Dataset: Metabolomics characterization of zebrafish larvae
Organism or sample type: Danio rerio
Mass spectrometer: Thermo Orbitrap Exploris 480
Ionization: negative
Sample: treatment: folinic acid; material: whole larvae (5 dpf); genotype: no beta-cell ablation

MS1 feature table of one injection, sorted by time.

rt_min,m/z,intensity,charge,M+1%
4.72,95.025,2.8e5,-,-
4.72,109.041,2.8e5,-,-
4.72,347.027,7.0e4,-,-
4.72,377.055,6.4e4,-,-
4.73,216.015,3.7e5,-,-
4.73,191.020,3.3e5,-,-
4.73,142.999,2.6e5,-,-
4.73,294.067,1.7e5,-,-
4.73,468.101,1.1e5,-,-
4.73,219.015,7.3e4,-,-
4.73,269.106,7.2e4,-,-
4.74,173.009,6.7e5,-,-
4.74,129.019,5.3e5,1,7
4.74,111.009,3.6e5,-,-
4.74,112.988,2.8e5,-,-
4.74,837.525,1.2e5,-,-
4.74,117.019,5.7e4,-,-
4.75,116.929,4.0e5,-,-
4.75,254.015,2.3e5,-,-
4.75,295.067,1.2e5,-,-
4.75,237.025,7.1e4,-,-
4.75,237.055,7.0e4,-,-
4.76,234.026,2.1e5,-,-
4.76,486.111,7.4e4,-,-
4.76,481.247,6.8e4,-,-
4.76,257.078,5.8e4,-,-
4.81,172.098,2.2e5,1,10
4.81,71.014,1.4e5,-,-
4.81,200.024,1.0e5,-,-
4.81,83.014,7.0e4,-,-
4.81,189.004,6.0e4,-,-
4.83,343.098,8.5e4,-,-
4.84,149.064,9.9e4,-,-
4.85,133.060,1.3e5,-,-
4.88,281.109,1.2e5,-,-
4.89,150.067,4.2e5,-,-
4.90,263.140,8.1e4,-,-
4.90,763.580,6.5e4,-,-
4.90,106.078,6.2e4,-,-
4.91,111.009,2.4e5,-,-
4.92,106.041,1.6e5,-,-
4.93,103.004,1.2e5,-,-
4.96,874.560,2.5e5,1,51
4.96,244.175,1.1e5,-,-
4.96,293.151,6.4e4,-,-
4.96,765.576,6.2e4,-,-
4.97,324.060,5.7e5,1,12
4.97,871.560,5.2e5,1,53
4.97,786.508,3.3e5,-,-
4.97,278.090,2.3e5,-,-
4.97,349.098,2.1e5,-,-
4.97,762.577,1.4e5,-,-
4.97,888.575,1.0e5,1,79
4.97,323.062,8.3e4,-,-
4.97,164.035,6.8e4,-,-
4.97,161.017,6.8e4,-,-
4.97,600.390,5.7e4,-,-
4.98,111.020,7.5e4,-,-
4.98,194.906,6.0e4,-,-
4.99,162.021,4.5e5,-,-
4.99,354.048,7.6e4,-,-
4.99,103.015,6.7e4,-,-
5.01,116.929,3.8e5,-,-
5.01,109.041,2.4e5,-,-
5.01,787.511,1.6e5,-,-
5.01,155.010,1.5e5,-,-
5.01,257.206,7.0e4,-,-
5.02,171.066,4.1e5,1,8
5.04,102.010,1.8e5,-,-
5.06,117.028,1.2e5,-,-
5.09,79.030,5.2e5,-,-
5.10,116.929,3.9e5,-,-
5.10,134.047,3.8e5,1,8
5.10,148.062,9.5e4,-,-
5.10,849.562,6.0e4,-,-
5.12,220.065,8.4e4,-,-
5.13,103.015,9.0e4,-,-
5.16,227.104,1.0e5,-,-
5.19,79.030,5.1e5,-,-
5.19,116.929,4.1e5,-,-
5.21,171.008,2.0e5,-,-
5.21,99.030,1.3e5,-,-
5.21,143.046,1.1e5,-,-
5.21,103.015,1.0e5,-,-
5.22,293.052,8.1e4,-,-
5.22,180.013,7.6e4,-,-
5.22,192.990,5.7e4,-,-
5.24,291.099,6.5e4,-,-
5.25,79.030,5.5e5,-,-
5.25,143.039,1.3e5,-,-
5.25,181.072,9.2e4,-,-
5.26,143.033,4.3e5,-,-
5.26,104.025,3.3e5,-,-
5.26,235.046,2.5e5,-,-
5.26,107.054,1.3e5,-,-
5.26,173.005,1.0e5,-,-
5.27,88.004,4.2e5,-,-
5.27,95.025,2.6e5,-,-
5.27,178.072,1.9e5,-,-
5.30,116.929,4.0e5,-,-
